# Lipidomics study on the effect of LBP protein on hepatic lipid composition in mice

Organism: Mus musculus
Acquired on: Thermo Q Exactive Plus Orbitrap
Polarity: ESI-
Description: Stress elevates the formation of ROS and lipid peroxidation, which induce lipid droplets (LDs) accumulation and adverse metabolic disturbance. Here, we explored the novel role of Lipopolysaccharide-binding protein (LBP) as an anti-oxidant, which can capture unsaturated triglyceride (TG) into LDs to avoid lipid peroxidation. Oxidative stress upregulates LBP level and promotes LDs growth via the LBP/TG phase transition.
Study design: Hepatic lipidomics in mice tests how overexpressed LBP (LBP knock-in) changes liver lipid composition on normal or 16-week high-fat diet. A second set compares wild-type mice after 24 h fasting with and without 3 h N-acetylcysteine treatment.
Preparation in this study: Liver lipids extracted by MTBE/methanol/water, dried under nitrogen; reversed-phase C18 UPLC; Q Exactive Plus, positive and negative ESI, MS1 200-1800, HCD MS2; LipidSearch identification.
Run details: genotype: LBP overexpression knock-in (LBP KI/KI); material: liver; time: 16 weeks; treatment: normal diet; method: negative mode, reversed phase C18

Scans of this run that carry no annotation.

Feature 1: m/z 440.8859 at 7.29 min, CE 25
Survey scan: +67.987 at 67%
mz,intensity
304.9123,999
174.9542,669
227.1889,176
158.9759,139
304.8768,94
88.9453,60
400.1321,58

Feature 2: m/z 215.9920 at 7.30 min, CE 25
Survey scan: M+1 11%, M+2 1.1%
mz,intensity
215.9915,999
144.0072,23

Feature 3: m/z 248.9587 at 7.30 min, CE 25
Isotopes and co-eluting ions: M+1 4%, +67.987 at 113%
mz,intensity
112.9838,999
180.9106,256
136.9082,29

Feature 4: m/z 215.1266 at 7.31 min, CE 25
mz,intensity
215.0078,999
215.0467,7
214.9582,7
215.1264,6
215.0560,6

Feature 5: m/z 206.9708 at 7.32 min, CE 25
mz,intensity
162.9810,999
206.9709,455
118.9912,161
161.0440,32
121.0281,30
164.8940,27
138.9998,22

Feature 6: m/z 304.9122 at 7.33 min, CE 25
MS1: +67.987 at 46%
mz,intensity
174.9542,999
146.9594,169
158.9770,58
304.9109,33
130.9820,26

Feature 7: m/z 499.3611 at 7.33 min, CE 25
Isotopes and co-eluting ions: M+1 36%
mz,intensity
255.2313,999
125.0953,798
261.1328,532
187.0956,433
243.1212,379
499.3604,337
294.8866,252
158.9763,117
229.2114,94
97.0643,92
226.9639,83
174.9534,70
362.8786,66
357.2132,60
261.1075,59
164.9257,55
303.9815,51

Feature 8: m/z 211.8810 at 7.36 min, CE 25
mz,intensity
126.9032,999
211.8805,250

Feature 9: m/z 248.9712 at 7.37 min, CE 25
mz,intensity
248.9711,999
112.9837,693
180.9104,178
136.9078,21

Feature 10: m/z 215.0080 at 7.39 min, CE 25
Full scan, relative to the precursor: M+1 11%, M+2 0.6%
mz,intensity
215.0079,999
214.9590,8
215.0573,6
214.9690,6
215.0468,5

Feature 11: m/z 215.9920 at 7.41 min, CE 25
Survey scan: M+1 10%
mz,intensity
215.9914,999
144.0069,20

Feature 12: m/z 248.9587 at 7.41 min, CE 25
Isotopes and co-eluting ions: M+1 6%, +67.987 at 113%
mz,intensity
112.9838,999
180.9104,263
136.9073,22

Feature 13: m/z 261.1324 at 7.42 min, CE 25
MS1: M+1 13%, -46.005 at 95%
mz,intensity
187.0957,999
261.1335,536
125.0953,416
126.9030,173
214.9241,134
90.9316,43
146.9217,37
217.0959,36

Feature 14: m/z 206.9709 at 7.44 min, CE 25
mz,intensity
162.9809,999
206.9708,453
118.9912,145
161.0441,35
121.0275,34
138.9993,21

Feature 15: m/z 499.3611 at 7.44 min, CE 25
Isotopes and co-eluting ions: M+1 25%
mz,intensity
255.2311,999
125.0952,787
499.3609,536
261.1331,445
187.0957,428
243.1223,394
294.8847,275
226.9625,100
174.9547,96
158.9758,89
126.9035,82
197.2058,71
353.1219,67
185.1175,62
168.0310,61

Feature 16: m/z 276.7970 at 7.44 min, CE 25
mz,intensity
276.7973,999
126.9031,406
174.9546,48
239.7824,27
190.0245,25
219.2761,25
146.9847,21

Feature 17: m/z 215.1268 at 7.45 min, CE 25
mz,intensity
215.0079,999
214.9584,9
215.1259,6

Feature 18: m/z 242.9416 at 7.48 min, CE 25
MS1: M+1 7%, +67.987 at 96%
mz,intensity
174.9542,999
146.9593,273

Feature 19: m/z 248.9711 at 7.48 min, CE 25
mz,intensity
112.9838,999
248.9714,800
180.9104,241
136.9079,29

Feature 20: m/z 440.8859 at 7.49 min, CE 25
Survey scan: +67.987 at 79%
mz,intensity
304.9130,999
174.9542,887
158.9766,140
231.9074,92
110.9307,90
80.0316,79
245.8299,64
159.8158,59

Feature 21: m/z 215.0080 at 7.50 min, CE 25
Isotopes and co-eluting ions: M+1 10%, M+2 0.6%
mz,intensity
215.0078,999
214.9583,8

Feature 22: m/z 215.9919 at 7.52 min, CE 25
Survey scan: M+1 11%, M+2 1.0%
mz,intensity
215.9913,999
144.0072,24

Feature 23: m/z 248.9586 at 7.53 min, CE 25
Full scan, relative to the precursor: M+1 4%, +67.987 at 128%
mz,intensity
112.9838,999
180.9105,223
136.9078,23

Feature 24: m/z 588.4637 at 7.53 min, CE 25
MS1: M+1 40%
mz,intensity
588.4635,999
126.9034,30
147.1131,13
416.6647,8
356.7486,8
333.7656,7
279.7967,7
443.7374,7
402.4128,7

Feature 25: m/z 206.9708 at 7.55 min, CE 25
mz,intensity
162.9810,999
206.9708,462
118.9912,160
164.8939,35
161.0443,31
121.0276,29

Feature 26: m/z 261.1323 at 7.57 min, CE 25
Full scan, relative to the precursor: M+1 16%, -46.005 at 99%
mz,intensity
187.0956,999
261.1330,561
125.0953,471
126.9029,157
214.9241,140
146.9211,67
196.8649,47
216.9402,44
90.9318,42
110.9333,39
148.1893,37

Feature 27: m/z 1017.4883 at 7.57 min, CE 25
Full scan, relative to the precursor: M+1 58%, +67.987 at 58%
mz,intensity
881.5131,999
241.0099,163
255.2299,158
553.2767,117
391.2226,105
327.2310,104
283.2393,51
152.9943,47
97.9455,40
223.0002,39
78.9571,36
625.2650,34
315.0440,32
616.3369,30
328.9984,27
159.9047,25

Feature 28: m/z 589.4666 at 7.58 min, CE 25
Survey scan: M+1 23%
mz,intensity
589.4667,999
112.9835,58
227.2570,38
248.9590,29
316.8859,27
126.9030,24
180.9711,22
280.1151,15
235.0285,14
199.8493,13
504.7081,13
217.8778,13
471.2902,12
261.2898,12
144.8974,11

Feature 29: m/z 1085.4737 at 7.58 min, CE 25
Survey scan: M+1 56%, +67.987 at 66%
mz,intensity
881.5159,999
330.9791,180
241.0094,138
398.9665,128
391.2227,93
553.2697,81
327.2302,78
145.1831,66
255.2331,65
281.1432,63
174.1960,56
109.9555,53

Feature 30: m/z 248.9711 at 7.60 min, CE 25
mz,intensity
112.9838,999
248.9712,974
180.9103,272
136.9079,33
198.9211,24

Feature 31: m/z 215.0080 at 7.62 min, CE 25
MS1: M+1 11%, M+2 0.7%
mz,intensity
215.0078,999
214.9592,8
215.0564,7
215.0466,5
215.1271,5

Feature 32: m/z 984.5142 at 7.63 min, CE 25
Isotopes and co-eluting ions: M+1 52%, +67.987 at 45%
mz,intensity
112.9839,999
180.9702,76
151.2142,34
605.0355,32
124.5856,31
159.5631,27

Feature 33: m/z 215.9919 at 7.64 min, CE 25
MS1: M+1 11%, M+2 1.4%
mz,intensity
215.9920,999
144.0070,21

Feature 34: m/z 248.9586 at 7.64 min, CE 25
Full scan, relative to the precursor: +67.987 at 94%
mz,intensity
112.9838,999
180.9106,249
136.9081,35

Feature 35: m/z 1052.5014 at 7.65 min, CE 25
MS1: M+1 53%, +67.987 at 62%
mz,intensity
112.9838,999
144.8872,94
180.9706,85
767.6917,75
674.7602,73
94.0472,69
213.0302,65

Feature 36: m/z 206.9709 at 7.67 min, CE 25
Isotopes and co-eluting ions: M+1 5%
mz,intensity
162.9810,999
206.9709,430
118.9914,133
121.0277,36
161.0443,30
164.8936,22
138.9996,22

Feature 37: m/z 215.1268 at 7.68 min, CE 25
mz,intensity
215.0078,999
215.0572,9
215.1261,7
215.0467,6
214.9690,5

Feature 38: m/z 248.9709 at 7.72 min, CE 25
mz,intensity
248.9712,999
112.9838,640
180.9104,166
136.9080,14

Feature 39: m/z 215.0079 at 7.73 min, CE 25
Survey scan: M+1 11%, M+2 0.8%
mz,intensity
215.0078,999
214.9593,8
215.0564,7
215.1263,6

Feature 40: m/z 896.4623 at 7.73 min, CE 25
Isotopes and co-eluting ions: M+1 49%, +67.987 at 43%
mz,intensity
828.4745,999
391.2231,306
255.2309,302
518.2468,241
152.9939,211
896.4637,188
741.4445,170
327.2310,79
590.2471,67
262.0078,64
280.0190,47
463.2216,47
828.6522,42
205.9811,41
431.2157,36
92.0526,29
174.9769,23

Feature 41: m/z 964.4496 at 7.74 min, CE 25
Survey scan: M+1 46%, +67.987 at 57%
mz,intensity
828.4747,999
896.4623,417
518.2457,223
391.2246,189
255.2319,155
741.4422,143
152.9937,85
327.2312,61
590.2477,49
81.0823,45
654.1526,39
214.8193,36
298.1769,36
92.0525,35

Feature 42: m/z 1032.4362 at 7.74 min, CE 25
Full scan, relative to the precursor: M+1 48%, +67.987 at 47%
mz,intensity
828.4723,999
896.4741,762
518.2427,184
391.2217,161
112.9838,144
741.4409,142
195.9906,100
761.6160,99
246.8181,82

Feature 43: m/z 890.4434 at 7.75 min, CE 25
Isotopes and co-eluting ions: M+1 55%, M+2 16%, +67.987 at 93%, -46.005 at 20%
mz,intensity
890.4399,999
295.9831,282
803.4142,160
580.2166,146
254.9576,131
295.9207,97
231.2747,94
776.2837,85
451.2661,83

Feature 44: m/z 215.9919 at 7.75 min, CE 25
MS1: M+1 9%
mz,intensity
215.9916,999
144.0073,23

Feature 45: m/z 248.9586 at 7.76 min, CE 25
mz,intensity
112.9838,999
180.9104,259
136.9077,24

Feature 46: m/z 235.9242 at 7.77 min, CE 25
mz,intensity
168.0258,999
103.9184,994
190.9264,295
87.9237,286
146.9369,248
230.2897,192
123.9448,184
106.9420,135
80.3452,133
126.7161,125
98.2678,124
160.8825,116
149.2326,110

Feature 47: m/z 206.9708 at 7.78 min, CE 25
mz,intensity
162.9809,999
206.9708,468
118.9912,150
121.0277,29
138.9993,29
161.0435,25
164.8930,21

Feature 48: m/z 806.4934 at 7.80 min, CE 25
mz,intensity
255.2310,999
391.2232,666
719.4614,496
152.9939,415
409.2330,283
327.2306,160
78.9574,147
806.4938,110
463.2229,81
283.2416,45

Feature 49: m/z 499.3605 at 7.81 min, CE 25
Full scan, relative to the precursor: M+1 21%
mz,intensity
255.2312,999
125.0954,925
187.0962,631
261.1318,472
243.1221,445
499.3588,433
294.8849,132
158.9769,131
174.9534,109
304.9096,84
226.9638,74
399.9553,67
489.3074,66
133.9105,65

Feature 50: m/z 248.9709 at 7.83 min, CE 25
mz,intensity
248.9714,999
112.9838,772
180.9103,199
136.9080,24

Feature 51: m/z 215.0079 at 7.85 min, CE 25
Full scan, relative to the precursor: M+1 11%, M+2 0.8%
mz,intensity
215.0078,999
214.9582,7
215.0557,6
215.1265,6

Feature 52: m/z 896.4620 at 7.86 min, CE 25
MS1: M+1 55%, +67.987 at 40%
mz,intensity
828.4766,999
518.2453,324
391.2225,240
255.2293,203
573.1467,178
168.0435,176
518.9554,146
238.0659,137
110.9359,124
174.8962,121
149.9791,119

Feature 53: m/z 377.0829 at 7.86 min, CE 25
mz,intensity
377.0817,999
229.8344,771
202.9249,470
115.8821,427
101.0227,396
161.8850,393

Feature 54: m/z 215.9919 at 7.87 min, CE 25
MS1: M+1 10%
mz,intensity
215.9919,999
144.0071,22

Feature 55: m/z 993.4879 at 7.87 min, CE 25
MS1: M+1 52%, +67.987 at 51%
mz,intensity
857.5135,999
303.2307,182
241.0099,137
255.2311,130
391.2229,118
553.2741,93
152.9939,45
222.9986,33
571.2851,25
601.2761,25
315.0471,24
297.0357,22

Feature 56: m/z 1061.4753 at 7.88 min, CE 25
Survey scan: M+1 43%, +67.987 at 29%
mz,intensity
857.5137,999
398.9644,176
330.9794,173
303.2316,110
553.2755,94
255.2309,86
241.0098,82
391.2227,64
262.9927,43
315.0461,28
152.9946,25
222.9999,24
472.9395,23
490.9548,22

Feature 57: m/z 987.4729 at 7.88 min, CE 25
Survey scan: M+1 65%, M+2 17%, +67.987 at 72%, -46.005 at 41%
mz,intensity
417.0091,999
398.9988,348
655.2361,304
703.2365,152
371.0037,147
609.2355,124
236.9458,117
657.2321,73
342.9714,68
254.9560,64
324.9633,57
685.2259,48
416.9445,39
352.9920,29
941.4620,28
447.1795,28
263.1805,26
94.0280,23

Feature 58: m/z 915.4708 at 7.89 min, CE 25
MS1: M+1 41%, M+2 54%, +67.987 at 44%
mz,intensity
857.5140,999
303.2310,155
241.0106,138
255.2309,114
391.2221,79
553.2721,69
298.7156,30
168.0425,26
152.9944,23

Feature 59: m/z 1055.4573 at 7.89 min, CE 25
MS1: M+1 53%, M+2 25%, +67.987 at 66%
mz,intensity
417.0089,999
324.9622,700
392.9496,604
398.9995,376
655.2356,295
236.9462,189
723.2217,148
609.2337,123
677.2148,103
657.2325,99
304.9336,96
515.1691,84
371.0044,80
639.2170,77
110.9238,74
486.8918,68
570.4806,68
983.3768,67

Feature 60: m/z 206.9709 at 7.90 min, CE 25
mz,intensity
162.9810,999
206.9709,452
118.9913,160
121.0279,37
161.0443,31
164.8934,25
